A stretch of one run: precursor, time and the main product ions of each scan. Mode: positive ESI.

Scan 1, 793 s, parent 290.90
70.0649: 30.6 / 86.0961: 64.6 / 98.0956: 3.2 / 100.0750: 3.2 / 116.0698: 100.0 / 117.0722: 5.4 / 118.9217: 6.5 / 133.9464: 7.1 / 135.9455: 3.4 / 136.0737: 2.9 / 136.9193: 7.2 / 136.9652: 9.0 / 138.9129: 3.6 / 138.9617: 4.9 / 144.1003: 4.0 / 151.9413: 6.3 / 153.9371: 2.9 / 156.1363: 3.2 / 157.1320: 62.5 / 158.1344: 5.1 / 173.0204: 4.7 / 185.1254: 9.6 / 196.0615: 19.8 / 197.9344: 3.0 / 214.9782: 4.4 / 218.0343: 24.4 / 219.0311: 4.3 / 220.0262: 3.5

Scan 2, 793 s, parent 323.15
70.0649: 13.7 / 72.0803: 65.9 / 81.0689: 9.0 / 86.0954: 17.4 / 102.0905: 100.0 / 116.0692: 42.4 / 120.0795: 8.4 / 123.1149: 28.4 / 152.9428: 18.1 / 163.9843: 24.1 / 170.9142: 11.5 / 171.1469: 58.9 / 172.9101: 8.0 / 173.1254: 19.6 / 178.0696: 20.7 / 179.9615: 20.1 / 187.1412: 46.0 / 196.0616: 37.7 / 199.1420: 12.4 / 211.0603: 9.9 / 217.1512: 9.4 / 218.0288: 17.7 / 224.0750: 10.5 / 234.0082: 16.4 / 249.9782: 10.7 / 251.9787: 14.7 / 316.2074: 77.7 / 317.2082: 12.0

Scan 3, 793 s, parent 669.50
86.0956: 5.7 / 116.0693: 19.0 / 120.0792: 8.6 / 159.0746: 4.6 / 166.0845: 7.3 / 187.1402: 5.1 / 196.0618: 100.0 / 197.0643: 6.7 / 215.1351: 4.9 / 218.0384: 21.8 / 224.0743: 5.6 / 227.0986: 5.8 / 234.0149: 38.0 / 251.9803: 5.4 / 296.0427: 6.0 / 300.1866: 10.8 / 316.2077: 5.8 / 352.1435: 4.6 / 391.1141: 15.8 / 413.0846: 29.2 / 414.0848: 7.1 / 415.0810: 7.4 / 429.0622: 17.0 / 445.0326: 8.1 / 447.0316: 8.5 / 515.2118: 5.2 / 608.1385: 6.1 / 624.1158: 6.0

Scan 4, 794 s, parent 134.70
50.9719: 35.4 / 55.9343: 9.4 / 57.9341: 9.4 / 58.9877: 100.0 / 61.0108: 10.8 / 62.0181: 6.8 / 62.9896: 89.8 / 64.9845: 5.7 / 72.9366: 21.7 / 73.9739: 12.3 / 74.9772: 40.3 / 75.9795: 15.1 / 78.0121: 11.1 / 81.9897: 24.9 / 82.9915: 59.1 / 84.9593: 13.2 / 85.9621: 10.4 / 86.9552: 8.4 / 86.9717: 5.1 / 87.9643: 4.9 / 88.9712: 6.2 / 90.0043: 5.6 / 101.9971: 12.8 / 102.9690: 11.4 / 102.9971: 6.8 / 103.9944: 7.6 / 104.9657: 8.6 / 116.9074: 6.9

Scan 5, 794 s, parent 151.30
55.9340: 23.0 / 56.0492: 6.6 / 57.9342: 34.8 / 59.9292: 17.4 / 61.0102: 7.6 / 61.9260: 5.5 / 62.9889: 18.8 / 71.9275: 10.6 / 72.9368: 100.0 / 74.9339: 16.2 / 78.0145: 4.8 / 79.0201: 4.8 / 84.0435: 4.9 / 87.9057: 19.9 / 100.9129: 6.1 / 102.9287: 23.9 / 116.9075: 8.6 / 117.9134: 9.8 / 119.9151: 4.6 / 120.9225: 7.4 / 122.9182: 4.3 / 130.9504: 5.3 / 132.9440: 7.5 / 135.0282: 6.8 / 135.9261: 5.0 / 135.9429: 4.2 / 137.9437: 6.5 / 139.9390: 6.0

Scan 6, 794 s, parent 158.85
56.0488: 6.2 / 56.9639: 5.1 / 57.9341: 6.4 / 58.0646: 4.7 / 59.9287: 2.3 / 61.0101: 15.1 / 62.0176: 4.9 / 62.9904: 5.7 / 63.9973: 59.0 / 65.9931: 3.1 / 74.0596: 8.9 / 79.0207: 100.0 / 81.0156: 3.8 / 100.0736: 2.9 / 119.9175: 10.5 / 120.9230: 5.2 / 135.9463: 2.5 / 146.9391: 2.1 / 154.1218: 2.1

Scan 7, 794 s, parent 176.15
55.9339: 10.8 / 56.9420: 13.4 / 57.9336: 9.3 / 58.9874: 5.5 / 59.9292: 3.2 / 61.0106: 7.5 / 62.9883: 3.4 / 63.9974: 4.6 / 70.0639: 7.2 / 72.9357: 15.7 / 79.0208: 22.3 / 100.9125: 5.4 / 101.0021: 100.0 / 101.9207: 9.6 / 101.9483: 3.2 / 102.0000: 6.1 / 102.9259: 8.4 / 102.9964: 3.4 / 118.9207: 3.5 / 119.9134: 3.7 / 120.9219: 5.8 / 121.9107: 5.5 / 122.9182: 2.9 / 130.0620: 6.0 / 132.9376: 8.2 / 134.9544: 48.1 / 135.0280: 3.7 / 135.9482: 7.2

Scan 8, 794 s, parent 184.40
56.0495: 4.0 / 57.9334: 3.6 / 61.0098: 3.2 / 63.9974: 3.2 / 70.0640: 4.0 / 79.0207: 16.8 / 84.9586: 7.7 / 91.0537: 4.5 / 100.0734: 4.4 / 100.9908: 4.1 / 101.9983: 3.3 / 102.9121: 4.0 / 102.9684: 12.6 / 103.9390: 6.6 / 104.9273: 3.5 / 108.0278: 10.9 / 118.0651: 3.1 / 119.0009: 15.5 / 130.9501: 21.3 / 136.0727: 2.8 / 144.9651: 3.3 / 145.9723: 3.0 / 159.9865: 2.7 / 174.0053: 100.0 / 175.0061: 6.6 / 176.0020: 3.6 / 179.0016: 3.3 / 181.9556: 7.3

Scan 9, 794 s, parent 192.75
56.0492: 12.5 / 56.9636: 2.2 / 57.0571: 4.0 / 61.0105: 3.8 / 70.0643: 21.1 / 72.0800: 3.2 / 72.9357: 6.5 / 79.0199: 5.4 / 84.0791: 3.8 / 86.0582: 4.6 / 87.0666: 5.8 / 100.0750: 100.0 / 100.9141: 5.0 / 101.0771: 3.6 / 108.0086: 7.6 / 114.0897: 28.2 / 118.9224: 9.0 / 119.9158: 5.7 / 120.9256: 2.2 / 134.0246: 2.7 / 152.0355: 13.0 / 174.0032: 6.7 / 175.0057: 6.0 / 176.0013: 6.0 / 189.9815: 14.9

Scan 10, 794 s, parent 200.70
56.0488: 13.8 / 57.9338: 48.2 / 59.9296: 12.5 / 61.0101: 9.4 / 70.0640: 18.3 / 71.0687: 11.2 / 72.9358: 20.3 / 79.0201: 28.4 / 87.0644: 7.9 / 100.0745: 80.3 / 101.0763: 68.8 / 105.9007: 11.9 / 114.0919: 23.2 / 115.0941: 27.1 / 118.9090: 8.9 / 119.9149: 42.4 / 120.9237: 49.3 / 121.9097: 12.7 / 122.9167: 13.4 / 125.9829: 7.5 / 135.9456: 67.4 / 137.9411: 29.6 / 149.9384: 7.6 / 150.9503: 8.3 / 163.9512: 25.8 / 165.9462: 13.2 / 197.0639: 100.0 / 198.0552: 70.7

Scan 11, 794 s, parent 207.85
56.0504: 15.7 / 57.9339: 12.1 / 61.0101: 13.7 / 63.9963: 18.6 / 79.0199: 99.4 / 96.0414: 11.9 / 98.9608: 21.8 / 99.9656: 14.5 / 100.0738: 16.9 / 100.9571: 12.3 / 115.0528: 29.4 / 118.0621: 100.0 / 119.9141: 12.7 / 125.9827: 58.7 / 127.9791: 21.1 / 130.0619: 12.7 / 132.0793: 12.9 / 134.9162: 13.6 / 135.9452: 35.0 / 143.0686: 17.5 / 144.0784: 21.9 / 146.0575: 62.9 / 152.0342: 16.5 / 174.0037: 34.1 / 188.0644: 14.7 / 193.9397: 19.2 / 196.0573: 18.5 / 205.9511: 15.7

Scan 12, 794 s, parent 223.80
61.0115: 7.2 / 62.0190: 4.9 / 79.0205: 8.7 / 87.9810: 5.1 / 100.0731: 5.6 / 100.9891: 5.4 / 103.0054: 100.0 / 104.0057: 11.6 / 105.0011: 9.6 / 120.0797: 4.5 / 127.9649: 9.6 / 128.9430: 9.2 / 130.9596: 12.0 / 134.0936: 6.4 / 134.9550: 4.1 / 135.0267: 20.4 / 142.9893: 20.1 / 146.9950: 58.0 / 147.9918: 8.5 / 148.9899: 7.5 / 161.0432: 11.7 / 174.0055: 6.8 / 174.9501: 3.8 / 178.0692: 52.3 / 179.0740: 3.8 / 196.0587: 10.3 / 218.0304: 6.8 / 220.0337: 3.9

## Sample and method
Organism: Brachypodium distachyon
Instrument: TripleTOF 6600
Preparation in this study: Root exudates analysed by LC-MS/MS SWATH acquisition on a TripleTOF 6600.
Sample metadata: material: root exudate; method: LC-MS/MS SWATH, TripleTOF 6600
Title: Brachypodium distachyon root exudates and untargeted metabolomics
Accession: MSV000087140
